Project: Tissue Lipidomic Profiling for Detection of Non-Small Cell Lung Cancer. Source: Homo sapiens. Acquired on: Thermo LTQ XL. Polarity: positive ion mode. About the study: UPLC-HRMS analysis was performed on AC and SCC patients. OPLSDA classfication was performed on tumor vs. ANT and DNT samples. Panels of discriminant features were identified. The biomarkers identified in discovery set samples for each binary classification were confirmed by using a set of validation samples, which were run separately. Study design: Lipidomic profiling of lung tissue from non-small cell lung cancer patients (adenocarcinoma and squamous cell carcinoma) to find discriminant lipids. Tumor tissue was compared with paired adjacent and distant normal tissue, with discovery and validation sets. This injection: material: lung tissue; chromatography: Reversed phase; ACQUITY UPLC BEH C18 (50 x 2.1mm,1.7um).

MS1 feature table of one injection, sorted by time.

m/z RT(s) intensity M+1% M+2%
166.1208 31 5.5e6 - -
184.0926 31 5.0e6 - -
181.0077 31 4.5e6 - -
207.1468 31 4.5e6 - -
307.0406 31 3.9e6 - -
217.1023 31 3.8e6 - -
207.0121 31 3.2e6 - -
162.0481 31 3.0e6 - -
148.0586 32 5.3e6 - -
182.0791 32 5.2e6 - -
277.1016 32 4.6e6 - -
232.1519 32 4.5e6 - -
172.1312 32 3.6e6 - -
288.2133 32 3.4e6 - -
152.0549 33 5.5e6 - -
233.1619 33 4.5e6 - -
334.2314 33 2.9e6 - -
267.1190 35 5.1e6 - -
130.0484 35 4.9e6 - -
384.3578 35 4.8e6 - -
488.3273 40 5.1e6 - -
336.2464 40 2.4e6 - -
135.0785 41 5.1e6 - -
450.3718 41 4.9e6 - -
644.4417 41 4.2e6 - -
121.0632 41 3.4e6 - -
277.2124 41 3.1e6 - -
334.2906 41 2.8e6 - -
256.2600 42 4.5e6 - -
288.2854 42 3.8e6 - -
254.2444 44 5.4e6 - -
368.3089 44 4.2e6 - -
156.0748 44 3.9e6 - -
316.2806 46 3.8e6 - -
337.2699 48 5.5e6 - -
279.2286 48 4.4e6 - -
130.0847 48 3.0e6 - -
597.3327 48 2.9e6 - -
417.3352 49 5.4e6 - -
493.3081 49 4.7e6 - -
576.4037 49 4.6e6 - -
261.2183 49 3.3e6 - -
263.2340 49 2.9e6 - -
342.3699 56 5.2e6 - -
706.4211 56 3.7e6 - -
444.3998 56 3.3e6 - -
668.4056 58 4.2e6 - -
450.3533 58 3.8e6 - -
732.4369 59 5.0e6 - -
531.2689 59 4.5e6 - -
652.3748 59 3.2e6 - -
103.1110 59 2.1e6 - -
722.4160 61 4.4e6 - -
435.3285 61 4.3e6 - -
572.3648 61 4.0e6 - -
694.4199 61 2.8e6 - -
678.3903 61 2.1e6 - -
286.3076 63 4.7e6 - -
692.4055 63 4.7e6 - -
648.3808 63 4.3e6 - -
326.3024 63 3.6e6 - -
674.3951 63 3.1e6 - -
445.3670 65 4.9e6 - -
624.3810 65 4.7e6 - -
606.3710 65 4.2e6 - -
690.4256 65 3.9e6 - -
688.4104 65 3.5e6 - -
704.4053 65 3.2e6 - -
336.3229 65 2.7e6 - -
652.4107 67 5.5e6 - -
622.3651 67 5.4e6 - -
254.2455 67 4.7e6 - -
634.4018 67 4.6e6 - -
704.4420 67 4.0e6 - -
705.4446 67 3.5e6 - -
666.4263 68 4.7e6 - -
559.5145 75 4.9e6 - -
624.3440 75 3.2e6 - -
718.4570 77 3.7e6 - -
644.4227 78 4.7e6 - -
876.5137 78 4.4e6 - -
746.4522 78 3.7e6 - -
696.4366 80 3.8e6 - -
564.3247 80 2.8e6 - -
103.1112 80 1.9e6 - -
604.3558 82 4.8e6 - -
588.3615 82 4.8e6 - -
808.5603 82 4.5e6 - -
590.3760 82 4.1e6 - -
632.4221 82 3.9e6 - -
649.4211 82 3.4e6 - -
618.3707 82 3.0e6 - -
513.3147 82 2.8e6 - -
614.3770 86 3.5e6 - -
864.5484 86 3.0e6 - -
828.4937 86 2.5e6 - -
847.5447 87 4.9e6 - -
646.4375 89 5.1e6 - -
634.4382 89 5.1e6 - -
472.3955 89 4.5e6 - -
822.5403 89 4.3e6 - -
162.1108 89 2.8e6 - -
870.5400 89 2.7e6 - -
302.3025 91 4.1e6 - -
702.4624 93 5.4e6 - -
496.3527 96 3.4e6 - -
844.5248 97 5.3e6 - -
628.3913 97 5.3e6 - -
228.1939 97 4.3e6 - -
802.4792 97 3.2e6 - -
786.4848 97 3.1e6 - -
652.4121 97 2.7e6 - -
642.4082 105 4.9e6 - -
820.4890 105 3.2e6 - -
608.4243 106 5.4e6 - -
690.4627 106 3.5e6 - -
646.4028 106 2.7e6 - -
686.4694 106 2.7e6 - -
103.1115 108 3.1e6 - -
873.5613 111 2.9e6 - -
334.3083 113 5.0e6 - -
907.5656 115 2.9e6 - -
409.3286 116 3.5e6 - -
592.3932 116 2.5e6 - -
857.5645 120 4.0e6 - -
786.5201 120 3.9e6 - -
855.5510 120 2.8e6 - -
906.5616 121 5.5e6 - -
788.5012 122 5.1e6 - -
630.4082 122 4.6e6 - -
904.5459 122 3.0e6 - -
567.5783 124 4.7e6 - -
848.5200 124 3.5e6 - -
716.4790 124 2.4e6 - -
548.3724 126 4.5e6 - -
859.5811 126 3.2e6 - -
406.3262 127 3.8e6 - -
561.4339 127 2.5e6 - -
716.3943 130 5.3e6 - -
830.5097 130 4.4e6 - -
864.5145 130 2.6e6 - -
841.5699 132 3.1e6 - -
812.5002 136 4.1e6 - -
832.5256 136 3.2e6 - -
810.5200 137 5.1e6 - -
873.5598 137 2.6e6 - -
854.5467 139 4.7e6 - -
103.1115 141 2.5e6 - -
774.5213 143 5.2e6 - -
848.5211 143 3.7e6 - -
860.5928 144 3.9e6 - -
457.4413 144 3.7e6 - -
839.5557 144 2.3e6 - -
368.4228 148 4.4e6 - -
670.4395 151 3.1e6 - -
474.3183 155 3.5e6 - -
494.3579 155 3.1e6 - -
538.4199 157 3.5e6 - -
756.5124 159 3.3e6 - -
797.5468 161 4.2e6 - -
859.5818 161 3.9e6 - -
815.5217 161 3.6e6 - -
648.4564 162 3.6e6 - -
406.3273 162 2.9e6 - -
590.4511 163 3.5e6 - -
780.5127 165 3.7e6 - -
814.5166 168 4.7e6 - -
364.3194 169 4.4e6 - -
484.4340 169 3.1e6 - -
860.5931 170 4.6e6 - -
843.5873 173 3.7e6 - -
783.5301 173 2.3e6 - -
812.5352 177 5.0e6 - -
754.4954 178 5.3e6 - -
836.5844 179 3.1e6 - -
385.3477 182 2.6e6 - -
313.3268 182 2.4e6 - -
776.5631 184 3.6e6 - -
649.6540 184 3.3e6 - -
391.4010 186 4.6e6 - -
580.4286 186 4.0e6 - -
799.5249 186 3.7e6 - -
538.3825 194 4.3e6 - -
756.5451 195 3.9e6 - -
816.5315 197 3.8e6 - -
857.5647 199 5.0e6 - -
859.5797 201 2.9e6 - -
770.4913 204 2.4e6 - -
283.2803 205 4.2e6 - -
796.5066 205 3.2e6 - -
874.5726 206 5.1e6 - -
812.5359 208 5.4e6 - -
746.5266 208 3.5e6 - -
647.5061 208 2.4e6 - -
774.5215 209 4.2e6 - -
741.5195 209 2.8e6 - -
783.5296 211 4.7e6 - -
827.5913 211 4.0e6 - -
280.2613 211 3.6e6 - -
786.5207 211 3.5e6 - -
786.5552 212 2.4e6 - -
758.5242 213 3.4e6 - -
385.2710 215 3.9e6 - -
819.5100 217 3.2e6 - -
785.5813 219 4.3e6 - -
845.6016 219 4.2e6 - -
674.5264 219 2.4e6 - -
536.5002 222 4.6e6 - -
756.5448 222 2.8e6 - -
556.5255 223 4.9e6 - -
765.5196 223 4.5e6 - -
795.5102 226 4.3e6 - -
385.3477 227 2.8e6 - -
786.5911 229 2.1e6 - -
752.5163 230 4.0e6 - -
749.5252 231 3.7e6 - -
754.4961 233 4.0e6 - -
661.5222 235 3.1e6 - -
779.5347 239 4.1e6 - -
280.2613 241 3.2e6 - -
740.5155 241 2.7e6 - -
383.3278 242 5.4e6 39 -
809.5809 242 5.1e6 - -
753.4992 243 3.8e6 - -
580.4654 243 3.5e6 - -
500.4426 243 3.4e6 - -
760.5779 244 4.7e6 - -
702.5007 246 5.0e6 - -
368.4222 246 2.8e6 - -
363.2864 248 4.9e6 - -
335.2555 248 4.4e6 - -
387.2863 250 4.8e6 - -
827.6544 250 2.6e6 - -
823.5616 250 2.4e6 - -
800.5364 251 2.8e6 - -
526.4789 256 2.9e6 - -
811.5952 257 3.0e6 - -
826.6418 259 3.5e6 - -
521.3759 261 5.0e6 - -
623.4975 262 4.0e6 - -
385.3454 262 2.2e6 - -
876.5491 263 3.7e6 - -
825.6389 264 4.8e6 - -
841.5691 266 3.9e6 - -
528.4934 267 2.6e6 - -
771.5079 269 4.2e6 - -
798.5226 273 4.6e6 - -
777.5743 273 4.2e6 - -
573.4814 273 3.4e6 - -
900.5483 276 4.1e6 - -
772.5395 276 3.5e6 - -
719.5611 277 4.0e6 - -
784.5754 277 3.1e6 - -
789.5382 281 2.7e6 - -
274.2701 282 3.5e6 - -
1153.7062 283 4.9e6 79 -
900.6369 284 5.2e6 - -
341.2919 287 2.7e6 - -
829.6648 294 4.4e6 - -
900.6300 295 5.4e6 - -
789.5105 295 5.1e6 - -
383.3238 295 3.2e6 - -
737.5665 296 5.4e6 - -
800.5300 296 3.7e6 - -
778.5218 296 3.5e6 - -
722.4974 297 4.4e6 - -
819.4990 297 4.1e6 - -
185.0537 298 5.0e6 - -
624.4940 298 4.6e6 - -
649.5074 298 3.8e6 - -
765.5111 298 2.9e6 - -
772.5342 299 5.2e6 - -
159.0386 299 4.7e6 - -
746.4966 301 4.7e6 - -
885.5341 303 5.2e6 - -
810.5160 304 4.5e6 - -
195.6357 304 3.0e6 - -
811.5910 306 4.7e6 - -
785.5024 306 4.3e6 - -
383.3244 309 3.6e6 - -
704.5645 310 3.6e6 - -
664.5180 312 2.8e6 - -
789.5359 313 5.3e6 - -
852.5479 313 3.4e6 - -
714.4968 314 3.9e6 - -
274.2699 319 3.7e6 - -
608.3876 324 3.0e6 - -
537.1592 325 4.8e6 - -
584.5542 326 5.5e6 - -
902.5638 326 4.5e6 - -
878.5639 326 4.5e6 - -
130.1573 326 4.1e6 - -
339.3409 327 4.2e6 - -
572.4815 329 4.7e6 - -
565.3794 329 3.2e6 - -
383.3104 333 5.0e6 - -
773.5232 334 5.1e6 - -
747.5070 334 4.3e6 - -
645.5515 334 2.7e6 - -
786.5178 336 5.0e6 - -
274.2704 336 2.5e6 - -
383.3257 338 3.9e6 - -
510.4815 338 3.7e6 - -
767.5678 341 4.1e6 - -
175.8884 346 4.4e6 - -
707.5759 353 3.6e6 - -
537.4986 354 3.6e6 - -
793.5666 355 3.2e6 - -
195.6361 355 2.5e6 - -
185.0543 356 4.0e6 - -
520.5004 357 4.1e6 - -
541.5300 357 4.1e6 - -
723.5035 360 4.1e6 - -
337.2678 363 4.6e6 - -
159.0389 368 3.4e6 - -
189.8872 370 2.3e6 - -
189.6362 374 4.2e6 - -
103.1104 374 3.6e6 - -
854.5609 379 3.8e6 - -
185.0541 381 2.9e6 - -
796.5731 389 4.7e6 - -
708.5340 391 3.4e6 - -
520.5012 392 3.4e6 - -
690.5323 398 4.1e6 - -
719.5863 403 4.8e6 - -
185.0541 403 2.0e6 - -
822.5883 406 4.2e6 - -
881.5808 407 4.8e6 - -
708.5344 407 3.3e6 - -
729.5789 410 4.4e6 - -
605.5319 418 4.8e6 - -
613.1727 419 2.6e6 - -
629.5323 420 4.7e6 - -
601.5095 420 3.0e6 - -
185.0544 420 3.0e6 - -
575.4942 426 3.5e6 - -
103.1104 426 3.4e6 - -
806.5569 428 4.6e6 - -
341.2994 435 3.3e6 - -
484.2739 435 2.9e6 - -
607.3811 437 4.8e6 - -
583.4987 441 5.3e6 - -
719.5940 441 5.2e6 - -
781.5805 441 3.6e6 - -
502.2843 442 3.6e6 - -
777.5491 443 3.7e6 - -
103.1103 443 2.4e6 - -
768.5418 449 3.3e6 - -
734.0155 450 2.7e6 - -
185.0544 451 4.3e6 - -
183.6366 455 4.9e6 - -
839.5497 457 3.8e6 - -
777.5491 459 4.9e6 - -
190.1405 463 2.7e6 - -
837.6058 465 5.2e6 - -
760.5014 469 4.6e6 - -
282.2745 469 3.5e6 - -
816.5514 472 3.0e6 - -
769.5442 473 4.5e6 - -
159.0390 473 3.6e6 - -
776.5419 474 5.2e6 - -
782.5915 475 3.7e6 - -
185.0543 475 3.2e6 - -
766.5612 476 5.4e6 - -
681.4724 479 4.6e6 - -
790.6006 484 4.9e6 - -
521.5040 488 2.7e6 - -
789.5364 489 2.8e6 - -
196.6438 490 2.9e6 - -
769.5804 491 5.2e6 - -
812.5314 491 4.7e6 - -
842.5671 491 4.4e6 - -
808.5716 492 3.7e6 - -
282.2744 492 3.3e6 - -
865.5661 497 4.6e6 - -
692.5114 498 4.9e6 - -
772.5720 499 4.2e6 - -
742.5612 499 3.2e6 - -
706.5282 499 3.0e6 - -
539.5145 501 3.7e6 - -
577.5096 502 5.0e6 - -
750.5801 502 4.9e6 - -
185.0541 502 2.2e6 - -
579.5256 505 4.7e6 - -
783.5604 506 4.7e6 - -
159.0388 506 2.7e6 - -
627.5246 507 4.9e6 - -
705.5758 511 3.3e6 - -
102.0899 513 3.8e6 - -
282.2743 517 4.0e6 - -
769.5808 519 3.4e6 - -
817.5662 524 3.6e6 - -
103.1106 524 3.3e6 - -
812.5444 527 2.6e6 - -
797.6434 532 5.1e6 - -
627.5265 534 2.5e6 - -
788.5330 535 3.4e6 - -
664.4474 543 5.1e6 - -
889.6634 543 3.1e6 - -
102.0902 546 4.5e6 - -
